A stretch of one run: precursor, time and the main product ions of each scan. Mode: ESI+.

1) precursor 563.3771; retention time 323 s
111.0761|9%, 125.0355|9%, 128.0813|8%,
165.0234|9%, 265.1172|8%, 297.1033|9%,
341.9507|7%, 405.1966|7%, 406.8549|8%,
436.7512|7%, 442.8570|9%, 451.4799|9%,
508.2828|9%, 563.3782|100%

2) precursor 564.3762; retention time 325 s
117.0926|45%, 120.0886|47%, 124.0793|47%,
223.0945|44%, 300.1122|44%, 315.3144|44%,
339.8584|43%, 381.0465|43%, 384.3831|51%,
404.1366|53%, 474.0739|47%, 496.0946|44%,
499.8651|46%, 564.3701|100%

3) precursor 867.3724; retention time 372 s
130.0686|5%, 183.1054|4%, 365.1018|4%,
388.6978|4%, 452.2545|5%, 453.1685|100%,
454.1691|28%, 455.1716|17%, 456.1664|4%,
456.2354|4%, 495.1388|5%, 531.1161|6%,
590.7553|4%, 617.2227|6%

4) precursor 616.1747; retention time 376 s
192.1280|11%, 232.9485|11%, 241.1443|10%,
287.1957|11%, 360.8147|13%, 398.2795|12%,
437.1821|9%, 503.1325|13%, 538.8080|10%,
557.1564|12%, 558.1597|23%, 614.1737|16%,
614.1863|10%, 616.1779|100%

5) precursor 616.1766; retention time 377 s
365.7629|4%, 418.9315|5%, 424.9052|4%,
439.1886|4%, 458.7310|5%, 461.2204|6%,
511.1725|5%, 555.1734|11%, 557.1622|29%,
557.2421|4%, 558.1576|6%, 606.5228|5%,
614.1793|10%, 616.1767|100%

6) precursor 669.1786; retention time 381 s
256.9371|12%, 278.1852|12%, 283.1238|13%,
350.0478|12%, 384.8390|13%, 562.9604|13%,
590.1221|13%, 614.1719|18%, 615.1788|19%,
616.1768|100%, 616.6248|13%, 617.1789|32%,
618.2086|19%, 651.2260|12%

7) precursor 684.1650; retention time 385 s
371.1703|14%, 521.1373|42%, 522.1422|41%,
539.1578|14%, 541.1646|13%, 594.1688|53%,
595.1690|30%, 595.2325|13%, 612.1862|18%,
638.1562|24%, 654.1687|19%, 656.1723|100%,
657.1727|40%, 658.1693|13%

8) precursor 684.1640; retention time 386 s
101.0736|10%, 374.9673|11%, 498.1447|17%,
499.1499|12%, 521.1406|33%, 522.1367|18%,
594.1700|54%, 595.1754|18%, 612.1726|12%,
638.1528|29%, 655.1640|9%, 656.1663|100%,
657.1724|48%, 658.1613|10%

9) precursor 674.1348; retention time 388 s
498.1453|7%, 519.1417|12%, 521.1389|15%,
522.1329|6%, 554.2126|7%, 594.1686|16%,
595.1728|12%, 614.1848|23%, 616.1772|100%,
617.1777|53%, 618.1824|20%, 656.1683|23%,
657.1709|9%, 658.1895|8%

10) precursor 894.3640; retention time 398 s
104.1077|9%, 131.0042|8%, 166.0462|7%,
301.1668|9%, 555.0320|7%, 566.3175|10%,
568.1655|6%, 614.1831|7%, 616.1761|100%,
617.1797|57%, 618.1793|23%, 619.1879|6%,
752.0098|6%, 857.0416|7%

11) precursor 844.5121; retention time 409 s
104.1088|26%, 117.0930|19%, 133.0899|10%,
175.1288|10%, 233.1733|10%, 281.0208|11%,
418.0982|10%, 459.2473|27%, 460.2508|15%,
464.2230|10%, 496.3291|12%, 518.3240|100%,
519.3234|43%, 608.2230|11%

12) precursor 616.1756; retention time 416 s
87.0445|5%, 229.9513|4%, 230.2860|4%,
498.1577|4%, 499.1471|5%, 532.7064|4%,
555.1843|5%, 555.8748|4%, 556.1722|4%,
557.1638|51%, 558.1688|19%, 560.1748|4%,
614.1805|11%, 616.1735|100%

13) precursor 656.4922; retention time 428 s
99.0828|28%, 115.0792|13%, 157.1223|21%,
184.0734|13%, 194.9235|13%, 283.1469|12%,
289.1862|12%, 322.2881|12%, 373.1902|14%,
615.9234|16%, 616.0763|13%, 616.1747|100%,
617.1805|63%, 618.1839|15%

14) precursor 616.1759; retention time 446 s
210.1467|11%, 247.2107|11%, 288.9265|13%,
303.0914|11%, 334.6599|12%, 335.2529|11%,
337.1169|13%, 341.2339|12%, 345.2371|11%,
378.1147|13%, 482.7740|11%, 557.1589|36%,
575.1808|11%, 616.1781|100%

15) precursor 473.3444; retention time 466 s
118.9715|11%, 136.9192|13%, 145.0208|12%,
155.0412|12%, 163.0756|13%, 193.0578|16%,
220.9353|12%, 239.1083|14%, 339.2285|11%,
343.2346|12%, 377.3422|11%, 413.2323|12%,
433.2104|15%, 473.3424|100%

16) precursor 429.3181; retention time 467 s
56.0546|4%, 95.0874|4%, 107.0857|4%,
162.0007|4%, 173.1360|4%, 196.0073|4%,
212.9711|4%, 324.3232|4%, 325.3261|4%,
371.1615|4%, 385.0062|4%, 386.9980|4%,
427.2802|4%, 429.3165|100%

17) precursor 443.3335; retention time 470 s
81.0696|11%, 108.0941|12%, 128.9532|13%,
155.0834|9%, 165.0885|30%, 166.0949|10%,
177.1057|10%, 181.1198|18%, 194.1142|16%,
237.1113|10%, 284.8457|10%, 397.2169|10%,
441.3241|11%, 443.3323|100%

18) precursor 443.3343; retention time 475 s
95.0861|10%, 134.1077|7%, 154.9398|8%,
163.1188|9%, 176.1495|7%, 193.0081|7%,
196.9775|8%, 237.1147|8%, 279.1574|8%,
307.9455|8%, 309.1642|7%, 344.9937|7%,
353.3325|8%, 443.3366|100%

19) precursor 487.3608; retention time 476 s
109.1010|9%, 146.9953|9%, 171.1179|11%,
201.0859|11%, 255.0578|9%, 256.2942|12%,
298.1355|12%, 308.1933|12%, 311.1352|13%,
343.2200|11%, 345.0897|9%, 363.2925|9%,
485.4074|11%, 487.3623|100%

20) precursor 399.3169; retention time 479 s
97.0653|68%, 105.0714|100%, 121.0687|84%,
143.0907|60%, 186.9124|74%, 190.0892|78%,
206.0349|61%, 226.8544|74%, 243.1676|62%,
283.2613|71%, 296.2938|76%, 329.3358|63%,
338.3358|61%, 348.3024|65%

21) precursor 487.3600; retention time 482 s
142.0625|11%, 180.1127|11%, 237.0680|8%,
254.9808|9%, 264.1205|12%, 294.1869|12%,
343.2227|9%, 346.2307|9%, 387.1817|9%,
425.1953|10%, 427.2062|9%, 429.3000|8%,
431.0894|11%, 487.3590|100%

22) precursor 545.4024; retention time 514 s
109.1030|15%, 115.0773|14%, 137.0587|11%,
140.0726|12%, 184.0696|12%, 240.1391|13%,
262.2825|10%, 272.0822|12%, 278.9485|14%,
283.2645|26%, 349.2133|15%, 355.2518|14%,
489.3040|12%, 545.3970|100%

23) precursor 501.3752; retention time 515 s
106.0784|7%, 113.0584|8%, 119.0823|7%,
148.1061|8%, 169.0466|8%, 169.0854|8%,
209.0736|7%, 213.0835|9%, 294.1402|8%,
342.0833|7%, 391.1949|7%, 483.0806|8%,
499.3860|9%, 501.3754|100%

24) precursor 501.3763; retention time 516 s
93.0671|8%, 108.0901|7%, 150.0623|8%,
155.0734|8%, 168.0787|10%, 171.0191|7%,
221.0388|7%, 223.0204|7%, 302.9705|9%,
353.1980|9%, 355.2782|7%, 380.0463|7%,
457.2775|7%, 501.3759|100%

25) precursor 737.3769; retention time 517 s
170.8683|13%, 184.0738|39%, 186.0797|14%,
415.1849|13%, 419.3104|12%, 421.2298|13%,
444.2861|12%, 679.4189|100%, 680.4206|90%,
681.4244|28%, 682.4191|18%, 702.2895|12%,
735.4417|14%, 737.3813|33%

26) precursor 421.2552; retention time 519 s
83.0540|16%, 97.0320|13%, 123.0826|12%,
124.1169|12%, 155.0931|15%, 166.0949|12%,
171.1395|48%, 178.1258|11%, 199.1118|13%,
217.1636|11%, 242.2817|11%, 309.1325|14%,
375.2906|12%, 421.2564|100%

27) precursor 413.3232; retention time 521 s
80.9502|4%, 91.0538|5%, 109.1050|4%,
123.0796|6%, 153.0564|7%, 154.0650|4%,
171.0684|4%, 171.1204|4%, 175.9991|4%,
190.0123|4%, 195.0624|4%, 204.7585|4%,
217.1987|4%, 413.3227|100%

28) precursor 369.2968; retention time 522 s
101.0255|10%, 144.8435|10%, 174.1262|13%,
185.0361|10%, 242.2442|13%, 251.1358|10%,
268.2643|13%, 269.2660|10%, 299.7296|15%,
324.3280|94%, 325.3240|14%, 326.3360|13%,
340.7930|14%, 369.2960|100%

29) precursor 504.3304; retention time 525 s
107.0874|19%, 111.1204|19%, 181.1223|21%,
197.0801|25%, 216.1051|20%, 225.1486|19%,
282.1690|18%, 340.2003|19%, 372.1674|18%,
388.2563|56%, 392.2063|19%, 413.2804|20%,
501.3803|34%, 504.3263|100%

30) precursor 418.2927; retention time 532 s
123.0849|17%, 127.0706|14%, 141.0672|15%,
141.0932|13%, 149.0194|14%, 168.0735|20%,
197.0807|12%, 207.1263|14%, 227.1778|16%,
244.1356|12%, 306.1697|33%, 339.1589|12%,
416.2751|15%, 418.2927|100%

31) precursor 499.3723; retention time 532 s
107.0483|25%, 124.1164|19%, 153.0674|16%,
181.1263|21%, 190.1213|24%, 200.1117|15%,
208.1371|36%, 218.1174|17%, 234.1096|24%,
236.1310|100%, 246.0620|14%, 252.1218|26%,
254.1404|42%, 314.7007|15%

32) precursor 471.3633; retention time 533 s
150.0939|13%, 163.0020|14%, 180.1772|12%,
200.7985|18%, 221.1334|12%, 267.0952|12%,
293.1793|13%, 296.8428|11%, 298.0290|14%,
304.2485|15%, 307.1123|11%, 343.9458|11%,
415.3064|13%, 471.3634|100%

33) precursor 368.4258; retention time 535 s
109.0985|8%, 117.0387|9%, 123.1178|9%,
183.1791|8%, 184.1395|8%, 185.1740|9%,
210.2012|10%, 263.2363|9%, 268.2688|14%,
311.3484|8%, 324.3243|22%, 325.3289|18%,
349.3188|9%, 368.4223|100%

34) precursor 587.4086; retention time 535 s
133.0582|14%, 232.0692|14%, 244.1349|14%,
262.1537|16%, 280.1511|36%, 305.1624|14%,
336.2615|14%, 339.2828|14%, 418.2255|17%,
421.2494|24%, 527.3564|13%, 528.3365|13%,
531.3491|13%, 587.4108|100%

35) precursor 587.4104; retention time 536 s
167.1082|14%, 203.0919|17%, 232.1326|15%,
245.0493|14%, 280.1526|14%, 280.1853|14%,
281.1620|17%, 284.2597|14%, 421.2568|35%,
422.2479|25%, 530.3401|26%, 531.3485|15%,
585.3806|19%, 587.4098|100%

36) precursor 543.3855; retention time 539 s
87.0446|16%, 164.9543|14%, 172.0448|15%,
225.1271|13%, 242.8483|12%, 253.1943|16%,
264.1207|15%, 284.8157|15%, 311.2998|15%,
400.2220|15%, 400.3612|15%, 541.4092|12%,
541.5942|12%, 543.3902|100%

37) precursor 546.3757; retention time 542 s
149.0509|10%, 217.1194|10%, 225.0850|14%,
241.0732|10%, 269.1063|10%, 307.0771|10%,
322.1258|18%, 375.1939|9%, 434.2504|23%,
437.2137|11%, 489.3290|12%, 543.3743|15%,
543.4688|9%, 546.3765|100%

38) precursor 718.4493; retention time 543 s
116.0687|9%, 142.9526|10%, 181.0559|11%,
184.0725|27%, 184.8893|13%, 185.0795|9%,
242.1472|9%, 427.2971|10%, 601.5099|9%,
606.3266|17%, 658.4266|30%, 659.4352|11%,
715.4443|18%, 718.4473|100%

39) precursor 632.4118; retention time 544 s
239.0930|9%, 242.2837|12%, 460.2631|30%,
461.2685|15%, 517.3171|8%, 518.2668|8%,
520.2873|27%, 572.3915|24%, 573.3984|17%,
575.3547|12%, 613.5196|9%, 629.3950|9%,
630.4139|11%, 632.4111|100%

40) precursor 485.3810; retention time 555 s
101.0618|11%, 130.0779|14%, 137.0962|12%,
137.1218|12%, 163.1469|13%, 169.1010|11%,
181.0457|8%, 242.2821|9%, 251.1334|8%,
257.1512|11%, 274.2807|9%, 371.2050|8%,
404.4811|9%, 485.3806|100%

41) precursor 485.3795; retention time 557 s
165.1692|8%, 181.0591|8%, 197.0782|7%,
205.1573|6%, 242.1089|9%, 269.1984|7%,
274.9759|13%, 303.1405|8%, 317.0824|8%,
319.2667|6%, 319.9845|9%, 458.3548|10%,
482.5026|10%, 485.3791|100%

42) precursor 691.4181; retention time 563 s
137.0543|9%, 137.1031|10%, 149.0559|8%,
157.0976|8%, 184.0765|13%, 341.2969|9%,
350.2754|9%, 363.2586|8%, 377.3078|8%,
379.2237|8%, 389.2508|12%, 447.2939|14%,
506.3373|8%, 691.4177|100%

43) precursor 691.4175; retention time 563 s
80.9497|11%, 107.9763|13%, 115.0766|10%,
184.0766|31%, 185.0768|11%, 276.1697|10%,
280.1259|13%, 281.1334|19%, 291.2217|11%,
385.1510|10%, 459.2972|10%, 465.0451|10%,
689.4892|10%, 691.4185|100%

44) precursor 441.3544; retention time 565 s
95.0895|13%, 116.0539|13%, 125.0265|12%,
127.0417|16%, 135.1293|12%, 152.1122|16%,
153.0895|20%, 184.8876|15%, 189.0107|11%,
206.1032|11%, 323.1493|12%, 327.2214|15%,
333.2069|12%, 441.3544|100%

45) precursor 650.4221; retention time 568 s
184.0736|16%, 260.1312|15%, 284.1508|21%,
285.1635|14%, 286.1504|15%, 397.2753|18%,
456.2899|20%, 491.3283|16%, 538.2933|15%,
539.3014|18%, 590.4026|100%, 591.4041|36%,
647.4408|24%, 650.4216|67%

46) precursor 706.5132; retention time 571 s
67.9067|10%, 102.0674|11%, 117.1112|12%,
184.0738|100%, 204.1562|10%, 254.1413|12%,
275.3252|10%, 371.2049|10%, 663.4423|22%,
703.4636|18%, 704.4631|13%, 704.5121|26%,
704.5529|21%, 706.5226|22%

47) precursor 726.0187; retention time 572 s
175.1307|63%, 184.0713|45%, 186.1256|78%,
208.8871|22%, 215.1418|43%, 244.1639|42%,
291.2153|23%, 302.2070|38%, 324.8033|23%,
351.1321|25%, 469.3132|31%, 685.4380|100%,
686.4412|37%, 724.4761|33%

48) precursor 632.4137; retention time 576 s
87.0465|12%, 121.1015|10%, 137.0727|10%,
146.1000|10%, 290.1406|12%, 292.1454|10%,
308.1491|16%, 345.2003|13%, 356.1140|11%,
465.3225|16%, 572.4034|14%, 573.3881|12%,
630.3948|19%, 632.4105|100%

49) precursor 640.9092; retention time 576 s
87.0442|93%, 144.0839|32%, 169.1964|31%,
205.1284|32%, 232.1331|36%, 237.1104|51%,
258.1695|30%, 261.1693|38%, 271.1114|36%,
322.1353|31%, 637.4071|45%, 638.4011|39%,
639.3973|46%, 640.9079|100%

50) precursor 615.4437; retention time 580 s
110.1063|8%, 168.1099|7%, 211.0790|8%,
221.1603|9%, 255.1883|8%, 263.2468|7%,
282.1888|7%, 289.0082|8%, 308.1483|8%,
482.8145|7%, 504.4098|8%, 569.4232|7%,
613.3613|9%, 615.4434|100%

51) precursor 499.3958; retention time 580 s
138.9037|9%, 160.0338|11%, 162.9008|9%,
177.0850|11%, 189.0576|11%, 213.0097|8%,
241.1109|12%, 267.2678|9%, 387.2968|11%,
398.1931|9%, 406.3824|15%, 458.3320|11%,
497.3514|20%, 499.3974|100%

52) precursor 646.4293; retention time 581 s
234.1525|21%, 235.1506|7%, 241.1052|7%,
280.1544|13%, 474.2768|19%, 475.2858|9%,
534.3013|22%, 535.3087|8%, 584.3997|7%,
586.4051|24%, 587.4059|9%, 588.4103|7%,
644.4168|10%, 646.4305|100%

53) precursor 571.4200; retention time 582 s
99.0416|15%, 123.0796|14%, 144.0626|18%,
148.9419|15%, 197.0753|15%, 215.1415|15%,
225.1154|16%, 238.1475|16%, 284.1589|19%,
294.2075|14%, 318.1664|14%, 464.2619|15%,
569.3882|16%, 571.4161|100%

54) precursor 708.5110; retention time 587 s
128.0318|11%, 184.0746|100%, 186.0872|12%,
306.1739|18%, 324.1744|12%, 495.2690|21%,
551.3345|25%, 552.3244|28%, 607.3900|34%,
608.3900|20%, 609.4147|11%, 663.4478|36%,
664.4572|22%, 665.4480|13%

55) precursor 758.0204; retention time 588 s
117.0931|15%, 175.1320|19%, 184.0736|100%,
184.1040|15%, 185.0744|20%, 186.1230|35%,
447.2977|14%, 664.4524|15%, 669.9413|13%,
678.5115|13%, 755.4744|19%, 755.5304|29%,
756.4892|31%, 758.0146|39%

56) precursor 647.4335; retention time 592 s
125.0980|25%, 174.1321|37%, 278.1374|29%,
299.1528|25%, 308.1905|34%, 410.2950|26%,
534.2991|34%, 568.4301|34%, 584.3958|28%,
586.4083|41%, 587.4184|41%, 644.4182|60%,
644.4833|28%, 647.4300|100%

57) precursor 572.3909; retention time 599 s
121.0661|15%, 202.1217|24%, 220.1310|19%,
248.1291|34%, 266.1344|31%, 348.1385|15%,
400.2452|24%, 401.2445|12%, 460.2712|31%,
461.2778|14%, 462.2782|14%, 512.3663|24%,
570.4290|14%, 572.3931|100%

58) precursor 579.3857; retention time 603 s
109.1155|15%, 155.0116|13%, 281.1708|15%,
311.1281|19%, 316.2790|15%, 338.9979|14%,
362.9477|14%, 409.1797|21%, 466.2445|16%,
467.2624|43%, 488.8866|15%, 556.6868|15%,
577.3674|41%, 579.3905|100%

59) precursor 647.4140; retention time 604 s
117.0927|13%, 235.1328|23%, 281.1408|25%,
299.1513|13%, 309.2235|13%, 312.3249|16%,
380.2059|13%, 535.3118|15%, 587.3914|27%,
588.3945|18%, 645.4351|18%, 645.4857|20%,
645.5473|14%, 647.4102|100%

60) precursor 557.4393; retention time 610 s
117.0949|2%, 163.9094|2%, 166.0926|2%,
216.9266|2%, 231.1048|2%, 304.1170|2%,
330.9216|2%, 360.3282|2%, 366.9695|2%,
441.1243|2%, 472.2799|2%, 494.5158|2%,
555.8526|2%, 557.4393|100%

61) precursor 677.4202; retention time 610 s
237.0735|13%, 239.0914|34%, 257.1023|18%,
495.2689|59%, 495.3306|18%, 551.3289|100%,
552.3364|16%, 607.3927|82%, 608.3887|36%,
663.4540|52%, 664.4575|31%, 674.4575|17%,
675.4590|22%, 677.4225|62%

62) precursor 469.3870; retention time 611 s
95.0877|7%, 123.0420|5%, 147.1183|5%,
193.0110|5%, 227.9576|4%, 248.9800|5%,
301.1396|5%, 304.1343|5%, 325.2112|5%,
381.3186|5%, 382.3324|4%, 396.2317|5%,
466.4696|5%, 469.3858|100%

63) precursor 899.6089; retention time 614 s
87.0483|12%, 200.1298|6%, 219.1761|20%,
239.9250|6%, 242.2883|5%, 293.2219|6%,
331.2452|6%, 350.2065|6%, 521.3292|7%,
593.4167|6%, 680.4589|5%, 733.5408|6%,
897.5939|6%, 899.6110|100%

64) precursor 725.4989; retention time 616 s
131.0322|4%, 203.1287|7%, 261.1725|5%,
287.6830|4%, 483.3358|5%, 607.3806|5%,
608.6525|4%, 609.4021|5%, 663.4586|19%,
664.4597|8%, 685.4367|100%, 686.4398|63%,
687.4485|5%

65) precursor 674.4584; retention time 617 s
135.0831|17%, 179.1965|16%, 195.1070|16%,
237.0716|16%, 255.0925|16%, 293.1707|40%,
294.1309|41%, 335.2154|39%, 391.2827|35%,
421.2543|37%, 469.9452|16%, 502.3125|21%,
672.4796|18%, 674.4601|100%

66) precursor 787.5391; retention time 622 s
140.0676|26%, 164.0083|25%, 184.0743|61%,
233.1758|17%, 248.0957|18%, 282.0609|18%,
283.2072|17%, 291.1537|18%, 343.7682|30%,
378.1413|19%, 441.2109|19%, 459.3736|17%,
727.5330|22%, 787.5440|100%

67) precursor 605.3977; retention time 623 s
95.0873|14%, 175.1346|12%, 179.0656|25%,
203.0490|12%, 225.0776|17%, 251.1385|17%,
252.2044|13%, 317.1304|14%, 322.1589|16%,
364.2591|13%, 476.3604|13%, 493.2751|29%,
603.4094|33%, 605.3950|100%

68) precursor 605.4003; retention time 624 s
176.0703|16%, 207.0699|16%, 225.0753|21%,
227.0917|19%, 281.1473|19%, 297.2001|16%,
490.3145|17%, 491.3183|27%, 493.2808|40%,
545.3912|36%, 547.3953|22%, 602.4400|34%,
603.4339|65%, 605.4018|100%

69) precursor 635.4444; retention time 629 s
116.8772|11%, 136.1220|10%, 240.8750|9%,
268.2780|9%, 411.2050|11%, 418.3648|10%,
443.3211|9%, 503.2959|10%, 505.3080|14%,
510.5473|12%, 521.3094|10%, 523.3236|14%,
633.4297|46%, 635.4450|100%

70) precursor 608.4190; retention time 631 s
117.0730|18%, 193.0407|23%, 204.2179|18%,
221.0411|19%, 225.0746|25%, 227.0879|31%,
239.0523|25%, 299.0586|18%, 493.2829|19%,
495.2931|37%, 547.3849|20%, 605.3995|45%,
606.4050|42%, 608.4164|100%

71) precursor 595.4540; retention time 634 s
118.0950|14%, 177.1138|17%, 217.1255|14%,
268.1259|13%, 297.2744|16%, 310.3104|22%,
311.3143|22%, 312.3107|12%, 313.2021|22%,
385.1825|12%, 385.3035|13%, 438.3060|13%,
481.2772|12%, 595.4521|100%

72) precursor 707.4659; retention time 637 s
111.1197|13%, 184.0737|35%, 218.1513|12%,
242.8507|13%, 336.1371|13%, 345.1845|15%,
468.6907|11%, 646.4688|13%, 663.4481|16%,
664.4523|17%, 665.4655|11%, 704.4170|14%,
705.4468|19%, 707.4695|100%

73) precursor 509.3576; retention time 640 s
107.0857|13%, 140.9559|13%, 142.9382|12%,
151.1035|11%, 162.0513|14%, 162.9991|15%,
239.1632|13%, 240.2681|15%, 240.9680|13%,
256.2604|13%, 287.1952|11%, 318.7755|12%,
397.2373|24%, 509.3571|100%

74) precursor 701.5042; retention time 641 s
184.0765|14%, 226.9497|11%, 236.1661|9%,
277.9694|9%, 371.1662|10%, 401.3992|10%,
460.3164|14%, 494.3464|9%, 589.3793|19%,
590.3718|10%, 629.6147|9%, 665.5578|10%,
698.9547|28%, 701.5042|100%

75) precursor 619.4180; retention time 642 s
80.9479|12%, 118.9215|16%, 200.2014|14%,
219.0657|12%, 271.3151|13%, 371.2690|12%,
377.1524|13%, 507.2987|21%, 558.3990|19%,
559.5096|17%, 616.4424|16%, 616.5815|14%,
617.4053|16%, 619.4188|100%

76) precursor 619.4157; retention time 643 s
150.8469|15%, 282.2008|11%, 288.0681|14%,
395.1664|14%, 507.2895|19%, 509.3168|11%,
537.4878|12%, 559.5074|16%, 563.3759|11%,
574.5788|11%, 590.8165|11%, 602.2794|12%,
617.1814|21%, 619.4143|100%

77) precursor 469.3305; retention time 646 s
81.0733|13%, 99.0574|19%, 104.9757|18%,
184.8960|14%, 189.0205|14%, 207.0979|14%,
240.8238|16%, 284.8227|14%, 309.8184|15%,
325.1253|14%, 329.1717|24%, 331.1893|16%,
466.5489|14%, 469.3279|100%

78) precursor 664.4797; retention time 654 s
278.1499|17%, 381.1322|18%, 438.2338|21%,
442.2438|16%, 492.3418|23%, 495.2749|19%,
541.2337|18%, 550.3713|26%, 551.3342|16%,
551.3647|21%, 552.3527|53%, 661.4991|17%,
662.4910|100%, 664.4818|65%

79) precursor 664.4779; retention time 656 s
102.0655|17%, 117.9571|17%, 260.1181|22%,
345.2468|20%, 394.7497|18%, 420.3130|18%,
423.1911|17%, 469.3302|18%, 492.3183|17%,
550.3735|21%, 551.3939|22%, 552.3505|53%,
662.5013|95%, 664.4775|100%

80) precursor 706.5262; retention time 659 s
80.9518|20%, 87.0467|17%, 184.0754|24%,
251.0927|25%, 288.1237|18%, 436.2661|20%,
482.2725|18%, 495.2665|19%, 551.3361|20%,
594.3951|36%, 607.3942|21%, 702.5369|31%,
704.4620|22%, 706.5204|100%

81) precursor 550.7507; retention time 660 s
121.0340|16%, 121.1237|13%, 133.0159|13%,
135.0365|12%, 142.9747|15%, 193.0422|13%,
198.9060|14%, 260.2164|12%, 277.1930|12%,
314.2127|11%, 314.2594|13%, 323.2562|13%,
534.6246|14%, 550.7490|100%

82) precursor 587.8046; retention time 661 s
99.1263|4%, 133.0448|4%, 181.2155|4%,
184.9706|6%, 229.2386|4%, 255.1405|4%,
341.3502|4%, 373.3771|4%, 388.3817|4%,
481.7800|4%, 519.4763|4%, 585.2996|5%,
585.7428|6%, 587.8072|100%

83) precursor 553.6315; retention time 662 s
108.0112|15%, 219.0117|16%, 263.3183|19%,
302.2933|15%, 313.3147|100%, 315.3252|30%,
467.5461|15%, 514.5259|16%, 550.1564|18%,
550.8702|58%, 551.1688|15%, 551.5831|20%,
551.8698|38%, 553.6337|42%

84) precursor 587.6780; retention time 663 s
103.0967|4%, 129.0993|8%, 244.9482|5%,
255.2792|4%, 347.3782|5%, 357.0001|5%,
431.5286|5%, 469.4148|7%, 471.4454|9%,
529.5488|6%, 542.8019|4%, 576.0381|5%,
586.0217|4%, 587.6778|100%

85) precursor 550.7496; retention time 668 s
109.1292|25%, 135.0369|19%, 140.0966|18%,
176.7907|18%, 184.9287|18%, 195.1392|21%,
296.3436|18%, 297.2032|20%, 313.2491|79%,
314.2450|31%, 402.3618|19%, 417.2643|21%,
451.1236|20%, 550.7500|100%

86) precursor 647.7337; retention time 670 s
190.2076|15%, 193.1408|13%, 229.1660|13%,
286.2725|21%, 304.2845|26%, 322.3003|24%,
350.3191|14%, 490.5655|25%, 535.5582|29%,
536.5582|23%, 536.6052|16%, 587.7979|18%,
588.8146|16%, 647.7321|100%

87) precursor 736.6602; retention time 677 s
131.0619|28%, 184.1154|36%, 193.1184|24%,
239.1398|97%, 240.1400|25%, 257.1555|31%,
299.1783|25%, 391.3692|41%, 563.4615|34%,
732.7025|34%, 733.6404|35%, 734.1320|29%,
734.6483|45%, 736.6533|100%

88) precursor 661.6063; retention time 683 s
185.0170|11%, 249.2503|13%, 297.2756|13%,
314.9452|11%, 354.0521|11%, 357.2239|13%,
477.4221|23%, 478.4258|12%, 489.4234|12%,
507.4451|15%, 549.4601|14%, 634.5711|10%,
659.7141|12%, 661.6041|100%

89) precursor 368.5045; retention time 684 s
81.0945|31%, 82.9670|23%, 93.0969|26%,
116.0813|34%, 133.1142|32%, 135.0387|30%,
163.0349|24%, 164.0366|27%, 165.2151|38%,
184.2014|44%, 267.1890|30%, 268.3244|26%,
324.3994|100%, 325.3943|57%

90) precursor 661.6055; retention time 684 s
137.0909|12%, 153.1253|15%, 158.9987|19%,
197.1180|11%, 224.2522|13%, 228.1872|14%,
249.1031|13%, 372.3356|12%, 377.2698|17%,
495.3771|11%, 507.8062|11%, 549.4656|20%,
603.5889|11%, 661.6072|100%

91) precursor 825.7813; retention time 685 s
141.0530|21%, 246.1998|22%, 259.1586|21%,
271.2240|19%, 302.8979|22%, 317.2997|24%,
334.2359|45%, 423.4746|19%, 478.4945|20%,
519.4711|21%, 649.5532|19%, 823.7155|19%,
823.7986|19%, 825.7766|100%

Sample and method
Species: Mus musculus
MS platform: maXis
Study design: Metabolomes of organs from germ-free and specific pathogen free female mice were profiled to see how the microbiota shapes the chemistry of many body sites. Tissues were extracted with ethanol-water or methanol-water, with blanks and pooled mixes included.
Sex: female
Genotype: germ free
Method: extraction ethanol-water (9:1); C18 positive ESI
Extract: ethanol-water (9:1)
Health: healthy
Project: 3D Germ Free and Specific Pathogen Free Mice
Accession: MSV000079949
